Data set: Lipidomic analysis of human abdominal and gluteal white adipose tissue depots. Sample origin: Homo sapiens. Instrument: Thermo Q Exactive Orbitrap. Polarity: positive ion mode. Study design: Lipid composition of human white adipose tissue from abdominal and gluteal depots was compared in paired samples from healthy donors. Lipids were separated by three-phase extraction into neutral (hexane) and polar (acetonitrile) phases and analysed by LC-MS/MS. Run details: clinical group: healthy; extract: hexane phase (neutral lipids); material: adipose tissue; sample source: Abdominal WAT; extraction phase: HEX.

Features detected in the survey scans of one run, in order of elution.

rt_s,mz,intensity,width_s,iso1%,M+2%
834,837.6592,1.4e5,75,-,-
834,647.5240,1.0e5,11,-,-
834,850.7162,8.9e4,43,-,-
834,628.4995,6.8e4,27,-,-
837,578.5883,1.0e6,11,40,-
837,792.6724,7.6e5,27,52,28
837,797.6278,5.4e5,19,57,16
837,683.6030,3.4e5,24,-,-
837,600.5719,3.2e5,11,-,-
837,605.5129,1.4e5,13,-,-
837,813.6026,1.1e5,16,-,-
837,549.4881,9.4e4,16,-,-
837,932.7927,7.4e4,16,-,-
839,675.4969,6.9e5,19,42,14
839,820.7030,9.2e4,16,-,-
842,771.6120,1.0e6,21,54,16
845,766.6565,1.3e6,29,47,16
845,737.5709,2.9e5,30,-,-
845,745.5966,2.9e5,24,48,-
845,787.5858,2.1e5,24,40,-
845,269.2266,1.4e5,16,-,-
845,852.7303,1.0e5,27,-,-
845,810.7169,8.1e4,13,-,-
847,727.5288,4.9e5,16,-,-
847,734.6288,3.9e5,21,49,-
847,319.2848,8.2e4,249,-,-
847,396.9074,7.6e4,62,-,-
847,439.8726,7.2e4,21,-,-
850,740.6409,5.0e5,24,49,-
850,351.0998,3.1e5,131,-,-
850,777.6388,2.6e5,11,-,-
850,643.5707,1.5e5,56,-,-
850,317.1155,1.3e5,56,-,-
850,490.8703,1.0e5,152,-,-
850,457.2720,1.0e5,24,-,-
850,336.3112,1.0e5,315,-,-
850,261.1115,9.8e4,150,-,-
850,460.3643,9.4e4,273,-,-
850,414.1835,9.4e4,91,-,-
850,279.1804,8.2e4,21,-,-
850,255.1596,8.1e4,184,-,-
850,426.8423,7.6e4,64,-,-
850,558.8589,7.0e4,19,-,-
853,708.6125,1.2e6,16,46,-
853,436.3429,1.1e6,383,-,-
853,429.2408,1.1e6,46,25,-
853,685.4373,7.8e5,24,55,13
853,701.4098,6.9e5,19,53,-
853,732.6140,5.6e5,29,56,-
853,681.4215,2.8e5,21,-,-
853,755.6553,2.7e5,13,-,-
853,682.4236,2.2e5,13,55,-
853,631.5276,2.1e5,11,-,-
853,905.8367,1.6e5,386,-,-
853,298.3473,1.5e5,383,-,-
853,738.5710,1.4e5,27,-,-
853,383.3160,1.3e5,13,-,-
853,858.7199,1.3e5,51,-,-
853,411.1197,1.1e5,313,-,-
853,464.8953,1.1e5,313,-,-
853,876.7300,1.1e5,80,-,-
853,415.1065,1.0e5,321,-,-
853,353.2690,1.0e5,323,-,-
853,495.8349,9.7e4,75,-,-
853,575.5036,9.6e4,24,-,-
853,284.9106,9.0e4,94,-,-
853,719.8555,8.2e4,11,-,-
853,783.6896,7.6e4,16,-,-
855,399.1787,3.7e5,283,-,-
855,573.8510,1.8e5,225,-,-
855,358.8545,9.9e4,96,-,-
855,421.3363,9.8e4,262,-,-
855,301.9007,9.7e4,88,-,-
855,308.2800,9.4e4,265,-,-
855,561.1110,8.1e4,43,-,-
855,408.2306,7.5e4,54,-,-
858,620.5985,3.9e5,13,-,-
858,324.2174,1.1e5,318,-,-
858,736.6099,8.1e4,40,-,-
861,825.7742,1.1e5,761,-,-
861,928.7615,9.1e4,38,-,-
861,333.3003,8.3e4,243,-,-
861,768.7067,7.7e4,54,-,-
861,285.3350,7.1e4,67,-,-
863,919.8165,7.6e4,22,-,-
866,765.5568,9.5e5,13,39,-
866,787.5388,7.1e5,13,49,-
866,260.9928,4.2e5,13,-,-
866,451.2310,3.5e5,214,-,-
866,289.2742,8.7e4,83,-,-
866,337.2354,7.7e4,21,-,-
866,439.8726,7.2e4,24,-,-
869,393.2991,5.1e5,144,-,-
869,642.5683,3.7e5,43,-,-
869,902.7487,9.7e4,72,-,-
869,917.8006,7.7e4,32,-,-
872,784.6452,1.8e5,11,-,-
872,559.5184,1.1e5,126,-,-
877,699.5548,2.5e5,38,44,-
877,720.6150,2.0e5,27,45,-
